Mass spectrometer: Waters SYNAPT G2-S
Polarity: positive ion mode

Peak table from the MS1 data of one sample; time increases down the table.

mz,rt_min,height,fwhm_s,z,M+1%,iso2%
378.078,1.95,8.0e2,32,-,-,-
290.102,2.01,1.1e3,33,-,-,-
141.055,2.01,1.1e3,33,-,-,-
206.081,2.01,9.9e2,45,-,-,-
325.124,2.01,9.6e2,37,-,-,-
211.095,2.09,1.2e3,33,-,-,-
114.092,2.09,1.1e3,40,-,-,-
169.085,2.09,9.9e2,20,-,-,-
210.075,2.09,9.8e2,44,-,-,-
131.086,2.09,9.4e2,89,-,-,-
320.114,2.09,8.1e2,33,-,-,-
123.080,2.15,1.2e3,28,-,-,-
355.101,2.23,1.2e3,49,-,-,-
189.052,2.23,1.1e3,20,-,-,-
103.054,2.23,7.5e2,37,-,-,-
217.122,2.23,6.1e2,61,-,-,-
153.091,2.35,1.1e3,28,-,-,-
467.187,2.35,8.2e2,37,-,-,-
209.153,2.43,1.2e3,28,-,-,-
233.081,2.43,1.1e3,37,-,-,-
173.132,2.43,9.2e2,28,-,-,-
332.075,2.43,8.3e2,24,-,-,-
191.143,2.49,1.1e3,17,-,-,-
121.101,2.49,9.4e2,73,-,-,-
219.174,2.49,8.9e2,37,-,-,-
113.987,2.49,8.2e2,16,-,-,-
453.172,2.49,5.0e2,32,-,-,-
293.139,2.49,4.9e2,20,-,-,-
159.117,2.56,8.4e2,76,-,-,-
109.101,2.56,7.2e2,37,-,-,-
429.172,2.62,6.8e2,23,-,-,-
251.164,2.62,4.6e2,33,-,-,-
237.148,2.62,4.2e2,51,-,-,-
189.127,2.70,6.6e2,36,-,-,-
371.131,2.70,5.6e2,45,-,-,-
171.102,2.70,4.8e2,16,-,-,-
370.130,2.76,1.2e3,33,-,-,-
201.163,2.76,9.9e2,36,-,-,-
273.957,2.76,7.2e2,23,-,-,-
187.126,2.76,6.0e2,76,-,-,-
175.076,2.76,5.6e2,48,-,-,-
139.113,2.76,3.9e2,23,-,-,-
306.135,2.82,4.6e2,48,-,-,-
239.127,2.90,8.6e2,72,-,-,-
249.110,2.90,8.1e2,44,-,-,-
161.133,2.90,5.9e2,51,-,-,-
305.185,2.90,5.2e2,23,-,-,-
349.089,2.95,1.1e3,35,-,-,-
219.102,2.95,7.8e2,56,-,-,-
207.066,2.95,7.4e2,40,-,-,-
123.117,2.95,5.6e2,48,-,-,-
247.095,2.95,4.8e2,35,-,-,-
203.179,3.03,8.7e2,36,-,-,-
125.097,3.03,7.5e2,56,-,-,-
224.127,3.03,5.7e2,35,-,-,-
307.152,3.03,4.0e2,52,-,-,-
189.052,3.03,3.7e2,134,-,-,-
125.082,3.03,3.1e2,116,-,-,-
253.143,3.09,7.2e2,28,-,-,-
275.128,3.09,7.1e2,56,-,-,-
224.029,3.09,3.9e2,28,-,-,-
423.162,3.17,9.8e2,33,-,-,-
449.176,3.17,8.2e2,33,-,-,-
395.131,3.17,6.6e2,28,-,-,-
231.100,3.17,5.8e2,64,-,-,-
151.039,3.17,5.6e2,23,-,-,-
157.101,3.17,5.1e2,36,-,-,-
325.127,3.17,4.3e2,28,-,-,-
332.153,3.17,4.2e2,31,-,-,-
219.064,3.17,3.6e2,51,-,-,-
297.167,3.17,3.3e2,28,-,-,-
277.143,3.17,3.1e2,36,-,-,-
201.126,3.23,1.1e3,48,-,-,-
347.224,3.23,1.0e3,40,-,-,-
187.111,3.23,9.4e2,20,-,-,-
195.101,3.23,9.3e2,28,-,-,-
469.175,3.23,7.8e2,33,-,-,-
217.105,3.23,7.2e2,56,-,-,-
465.172,3.23,4.7e2,40,-,-,-
243.086,3.23,4.6e2,15,-,-,-
288.103,3.23,4.0e2,40,-,-,-
243.121,3.23,3.9e2,24,-,-,-
217.084,3.23,2.9e2,41,-,-,-
183.065,3.23,2.3e2,28,-,-,-
136.048,3.23,2.1e2,41,-,-,-
111.010,3.23,1.7e2,23,-,-,-
273.166,3.28,8.5e2,23,-,-,-
279.121,3.28,7.7e2,28,-,-,-
219.137,3.28,7.1e2,23,-,-,-
449.137,3.28,5.7e2,28,-,-,-
329.158,3.28,4.9e2,31,-,-,-
267.156,3.28,3.3e2,31,-,-,-
145.065,3.28,2.9e2,28,-,-,-
138.989,3.28,2.1e2,31,-,-,-
229.141,3.36,7.3e2,48,-,-,-
428.159,3.36,5.3e2,20,-,-,-
203.070,3.36,5.1e2,76,-,-,-
153.092,3.36,4.5e2,21,-,-,-
203.107,3.36,3.5e2,67,-,-,-
448.254,3.36,3.2e2,28,-,-,-
333.131,3.36,2.3e2,31,-,-,-
407.128,3.42,1.1e3,44,-,-,-
263.126,3.42,5.4e2,21,-,-,-
233.154,3.42,5.0e2,96,-,-,-
371.168,3.42,4.6e2,62,-,-,-
455.225,3.50,1.0e3,28,-,-,-
288.126,3.50,6.1e2,28,-,-,-
158.003,3.50,5.2e2,23,-,-,-
233.079,3.50,4.1e2,77,-,-,-
261.109,3.50,2.9e2,36,-,-,-
470.178,3.50,2.6e2,31,-,-,-
287.144,3.56,7.4e2,39,-,-,-
214.087,3.56,6.2e2,31,-,-,-
255.160,3.56,2.3e2,33,-,-,-
268.909,3.56,2.3e2,62,-,-,-
379.098,3.63,6.5e2,36,-,-,-
145.930,3.63,3.4e2,162,-,-,-
194.122,3.63,2.6e2,28,-,-,-
123.056,3.63,2.5e2,47,-,-,-
117.935,3.69,7.3e2,198,-,-,-
231.136,3.69,7.2e2,35,-,-,-
145.107,3.69,5.0e2,39,-,-,-
264.933,3.69,3.9e2,123,-,-,-
303.076,3.69,3.6e2,41,-,-,-
192.949,3.69,2.5e2,33,-,-,-
117.960,3.69,2.4e2,64,-,-,-
112.007,3.69,1.5e2,32,-,-,-
281.101,3.75,8.1e2,28,-,-,-
401.142,3.75,8.0e2,28,-,-,-
429.161,3.75,2.4e2,23,-,-,-
497.125,3.83,9.0e2,20,-,-,-
271.151,3.83,7.0e2,24,-,-,-
165.055,3.83,6.1e2,36,-,-,-
215.125,3.83,3.7e2,56,-,-,-
473.201,3.83,3.4e2,23,-,-,-
215.106,3.88,1.2e3,28,-,-,-
423.126,3.88,1.1e3,41,-,-,-
199.181,3.88,8.5e2,31,-,-,-
405.115,3.88,8.4e2,20,-,-,-
189.091,3.88,7.9e2,28,-,-,-
173.133,3.96,1.1e3,24,-,-,-
102.014,3.96,3.3e2,147,-,-,-
229.083,3.96,2.8e2,28,-,-,-
413.263,3.96,2.5e2,24,-,-,-
144.992,3.96,2.0e2,36,-,-,-
431.130,4.02,3.6e2,49,-,-,-
136.931,4.02,3.0e2,31,-,-,-
139.007,4.10,6.7e2,15,-,-,-
147.081,4.10,4.6e2,28,-,-,-
523.251,4.10,4.4e2,36,-,-,-
103.956,4.10,3.1e2,59,-,-,-
139.964,4.10,2.8e2,24,-,-,-
325.055,4.10,2.6e2,68,-,-,-
239.164,4.10,1.9e2,15,-,-,-
261.111,4.15,1.2e3,33,-,-,-
198.034,4.15,1.1e3,12,-,-,-
151.075,4.15,9.0e2,32,-,-,-
277.145,4.15,1.9e2,31,-,-,-
473.197,4.21,8.4e2,28,-,-,-
397.144,4.21,6.6e2,24,-,-,-
435.198,4.21,4.2e2,41,-,-,-
197.067,4.21,2.5e2,32,-,-,-
237.109,4.21,2.3e2,28,-,-,-
221.079,4.29,1.2e3,28,-,-,-
177.055,4.29,1.4e2,33,-,-,-
229.154,4.35,4.7e2,83,-,-,-
311.127,4.35,3.5e2,24,-,-,-
410.155,4.35,2.7e2,44,-,-,-
159.117,4.42,1.2e3,16,-,-,-
109.102,4.42,1.1e3,20,-,-,-
133.101,4.42,1.1e3,16,-,-,-
189.127,4.42,1.1e3,36,-,-,-
143.086,4.42,9.7e2,20,-,-,-
207.104,4.42,8.8e2,13,-,-,-
189.091,4.42,8.6e2,20,-,-,-
183.117,4.42,8.3e2,31,-,-,-
157.102,4.42,7.9e2,24,-,-,-
163.075,4.42,7.6e2,21,-,-,-
207.138,4.42,7.1e2,36,-,-,-
128.063,4.42,6.4e2,23,-,-,-
175.112,4.42,6.4e2,20,-,-,-
145.063,4.42,5.2e2,20,-,-,-
115.055,4.42,5.1e2,28,-,-,-
232.996,4.42,4.5e2,21,-,-,-
175.148,4.42,4.4e2,16,-,-,-
203.143,4.42,3.7e2,100,-,-,-
173.096,4.42,3.2e2,39,-,-,-
299.148,4.42,2.8e2,35,-,-,-
121.029,4.42,2.5e2,36,-,-,-
155.085,4.42,2.1e2,28,-,-,-
235.168,4.48,1.1e3,24,-,-,-
110.009,4.48,9.0e2,150,-,-,-
409.182,4.48,8.1e2,16,-,-,-
211.132,4.48,7.8e2,33,-,-,-
217.122,4.48,7.3e2,36,-,-,-
190.933,4.48,5.4e2,24,-,-,-
145.954,4.48,2.3e2,83,-,-,-
453.206,4.56,6.0e2,47,-,-,-
221.116,4.56,5.6e2,33,-,-,-
307.116,4.56,4.5e2,24,-,-,-
130.967,4.56,4.5e2,88,-,-,-
196.912,4.56,2.5e2,95,-,-,-
139.964,4.62,2.3e2,70,-,-,-
110.060,4.62,2.2e2,60,-,-,-
344.243,4.62,1.5e2,28,-,-,-
291.121,4.67,1.1e3,16,-,-,-
257.117,4.67,1.0e3,23,-,-,-
219.138,4.67,1.0e3,20,-,-,-
356.243,4.67,9.9e2,20,-,-,-
407.106,4.67,8.3e2,36,-,-,-
147.081,4.67,7.3e2,20,-,-,-
271.205,4.67,5.2e2,32,-,-,-
103.956,4.75,2.9e2,83,-,-,-
136.932,4.75,2.7e2,51,-,-,-
167.917,4.75,2.2e2,36,-,-,-
167.107,4.75,2.1e2,44,-,-,-
117.960,4.75,1.7e2,31,-,-,-
163.076,4.81,8.7e2,21,-,-,-
158.962,4.81,8.6e2,135,-,-,-
223.907,4.81,7.5e2,36,-,-,-
197.117,4.81,3.8e2,28,-,-,-
116.976,4.81,3.3e2,111,-,-,-
453.176,4.81,2.7e2,31,-,-,-
112.007,4.81,1.6e2,63,-,-,-
413.142,4.89,9.4e2,11,-,-,-
268.911,4.89,3.7e2,75,-,-,-
208.943,4.89,3.2e2,88,-,-,-
181.933,4.89,2.4e2,83,-,-,-
345.177,4.89,1.8e2,32,-,-,-
165.091,4.94,1.1e3,36,-,-,-
131.951,4.94,9.0e2,95,-,-,-
457.203,4.94,7.2e2,20,-,-,-
385.145,4.94,6.8e2,24,-,-,-
187.126,4.94,4.9e2,31,-,-,-
144.992,4.94,4.0e2,55,-,-,-
245.895,4.94,3.5e2,63,-,-,-
184.886,4.94,2.2e2,31,-,-,-
209.118,5.02,8.4e2,20,-,-,-
411.199,5.02,6.2e2,32,-,-,-
263.127,5.02,5.7e2,24,-,-,-
283.086,5.02,3.2e2,15,-,-,-
191.940,5.02,1.6e2,47,-,-,-
111.969,5.02,1.5e2,28,-,-,-
223.096,5.08,6.8e2,24,-,-,-
124.956,5.08,4.9e2,83,-,-,-
101.940,5.08,4.6e2,171,-,-,-
159.957,5.08,3.6e2,76,-,-,-
127.974,5.08,2.0e2,23,-,-,-
240.003,5.08,1.4e2,34,-,-,-
236.938,5.14,8.1e2,119,-,-,-
467.188,5.14,4.6e2,32,-,-,-
151.923,5.14,4.5e2,167,-,-,-
160.098,5.14,2.2e2,70,-,-,-
171.100,5.14,1.8e2,28,-,-,-
100.932,5.14,1.8e2,44,-,-,-
233.079,5.21,1.0e3,24,-,-,-
209.928,5.21,2.7e2,55,-,-,-
213.922,5.21,2.0e2,51,-,-,-
101.966,5.21,1.5e2,36,-,-,-
144.984,5.21,1.3e2,28,-,-,-
217.158,5.27,7.5e2,16,-,-,-
191.070,5.27,3.7e2,36,-,-,-
325.057,5.27,3.1e2,28,-,-,-
130.009,5.27,2.7e2,40,-,-,-
253.144,5.35,5.4e2,16,-,-,-
149.061,5.35,4.2e2,20,-,-,-
174.128,5.35,2.5e2,55,-,-,-
193.132,5.35,2.1e2,59,-,-,-
279.091,5.35,2.1e2,31,-,-,-
124.976,5.35,2.0e2,51,-,-,-
407.131,5.40,8.9e2,28,-,-,-
112.956,5.40,4.7e2,39,-,-,-
135.992,5.40,1.8e2,31,-,-,-
401.177,5.54,5.0e2,20,-,-,-
331.209,5.54,3.8e2,23,-,-,-
140.996,5.54,2.6e2,99,-,-,-
140.961,5.54,1.6e2,36,-,-,-
218.928,5.60,4.7e2,75,-,-,-
303.074,5.60,3.5e2,23,-,-,-
215.126,5.67,3.1e2,24,-,-,-
125.096,5.73,1.1e3,28,-,-,-
425.142,5.73,1.0e3,21,-,-,-
486.233,5.73,4.9e2,20,-,-,-
360.184,5.81,8.4e2,21,-,-,-
223.133,5.81,6.5e2,36,-,-,-
269.190,5.81,3.8e2,16,-,-,-
156.079,5.81,2.7e2,20,-,-,-
265.118,5.81,2.6e2,44,-,-,-
179.064,5.87,4.2e2,111,-,-,-
217.158,5.95,1.1e3,69,-,-,-
217.123,5.95,1.1e3,68,-,-,-
173.096,5.95,4.7e2,81,-,-,-
183.117,5.95,2.6e2,40,-,-,-
245.117,6.00,1.2e3,20,-,-,-
137.096,6.00,1.1e3,23,-,-,-
385.146,6.00,9.2e2,28,-,-,-
122.027,6.00,5.8e2,23,-,-,-
123.081,6.00,5.4e2,20,-,-,-
379.173,6.00,3.8e2,33,-,-,-
199.112,6.00,2.9e2,25,-,-,-
239.164,6.06,1.1e3,53,-,-,-
205.086,6.06,7.5e2,33,-,-,-
169.122,6.06,6.9e2,60,-,-,-
427.157,6.06,5.9e2,33,-,-,-
161.097,6.14,1.0e3,35,-,-,-
128.062,6.14,7.2e2,92,-,-,-
342.227,6.14,6.5e2,41,-,-,-
129.066,6.14,6.0e2,65,-,-,-
236.169,6.14,5.6e2,64,-,-,-
273.163,6.14,5.6e2,36,-,-,-
165.071,6.14,5.5e2,25,-,-,-
229.157,6.20,6.7e2,68,-,-,-
267.174,6.20,6.0e2,32,-,-,-
301.141,6.20,5.9e2,48,-,-,-
331.225,6.28,1.2e3,45,-,-,-
217.032,6.28,1.1e3,40,-,-,-
417.210,6.28,1.1e3,28,-,-,-
605.255,6.28,1.0e3,20,-,-,-
433.146,6.28,7.1e2,28,-,-,-
305.136,6.28,5.4e2,56,-,-,-
297.168,6.28,5.3e2,25,-,-,-
143.086,6.28,5.3e2,36,-,-,-
307.154,6.28,4.0e2,36,-,-,-
261.147,6.34,1.2e3,28,-,-,-
118.065,6.34,1.1e3,88,-,-,-
137.060,6.34,1.0e3,32,-,-,-
177.127,6.34,9.6e2,25,-,-,-
139.112,6.34,9.2e2,25,-,-,-
295.150,6.34,7.7e2,48,-,-,-
215.107,6.34,6.6e2,43,-,-,-
107.050,6.34,5.2e2,40,-,-,-
339.180,6.34,4.8e2,40,-,-,-
193.122,6.42,8.8e2,73,-,-,-
203.143,6.42,8.1e2,56,-,-,-
249.148,6.42,6.7e2,45,-,-,-
297.220,6.42,6.6e2,43,-,-,-
189.128,6.42,5.3e2,48,-,-,-
194.118,6.42,5.1e2,25,-,-,-
164.038,6.42,3.7e2,52,-,-,-
247.169,6.47,1.1e3,43,-,-,-
397.184,6.47,1.1e3,25,-,-,-
135.081,6.47,1.1e3,25,-,-,-
381.190,6.47,1.0e3,33,-,-,-
293.136,6.47,9.7e2,53,-,-,-
147.080,6.47,9.5e2,40,-,-,-
273.185,6.47,8.7e2,25,-,-,-
175.112,6.47,8.4e2,56,-,-,-
233.154,6.47,8.1e2,69,-,-,-
275.199,6.47,8.0e2,36,-,-,-
163.111,6.47,5.6e2,56,-,-,-
171.118,6.47,5.4e2,81,-,-,-
395.204,6.53,1.0e3,25,-,-,-
533.236,6.53,8.2e2,60,-,-,-
205.122,6.53,7.5e2,45,-,-,-
305.176,6.53,7.1e2,52,-,-,-
265.141,6.53,5.2e2,35,-,-,-
231.138,6.61,1.0e3,41,-,-,-
177.091,6.61,7.4e2,20,-,-,-
529.261,6.67,1.2e3,36,-,-,-
203.179,6.67,1.1e3,36,-,-,-
138.055,6.67,9.5e2,28,-,-,-
314.176,6.67,4.9e2,28,-,-,-
321.168,6.67,4.6e2,41,-,-,-
289.179,6.75,9.9e2,20,-,-,-
261.184,6.75,4.1e2,48,-,-,-
591.351,6.75,3.9e2,36,-,-,-
289.216,6.81,9.6e2,23,-,-,-
309.167,6.81,5.0e2,52,-,-,-
319.191,6.81,4.6e2,20,-,-,-
275.126,6.89,1.2e3,31,-,-,-
301.180,6.89,1.0e3,20,-,-,-
323.183,6.89,9.5e2,48,-,-,-
149.133,6.89,9.0e2,71,-,-,-
303.195,6.89,8.1e2,15,-,-,-
251.198,6.89,5.8e2,12,-,-,-
531.291,6.89,4.6e2,31,-,-,-
365.193,6.89,4.2e2,48,-,-,-
122.060,6.89,3.8e2,51,-,-,-
549.305,6.89,3.8e2,16,-,-,-
415.193,7.00,1.1e3,23,-,-,-
339.268,7.00,9.0e2,39,-,-,-
185.133,7.00,7.8e2,41,-,-,-
391.283,7.00,6.8e2,33,-,-,-
105.034,7.00,3.7e2,28,-,-,-
229.193,7.00,3.0e2,41,-,-,-
207.138,7.00,2.8e2,28,-,-,-
301.214,7.08,1.0e3,20,-,-,-
277.216,7.08,1.0e3,25,-,-,-
163.148,7.08,7.1e2,36,-,-,-
377.230,7.08,4.0e2,16,-,-,-
259.094,7.14,4.5e2,16,-,-,-
271.243,7.14,1.5e2,31,-,-,-
337.253,7.22,9.8e2,20,-,-,-
145.955,7.22,5.2e2,113,-,-,-
140.995,7.22,4.7e2,16,-,-,-
287.102,7.22,4.1e2,31,-,-,-
137.964,7.27,3.6e2,32,-,-,-
523.282,7.27,3.2e2,23,-,-,-
413.266,7.35,2.0e2,42,-,-,-
136.076,7.41,2.9e2,51,-,-,-
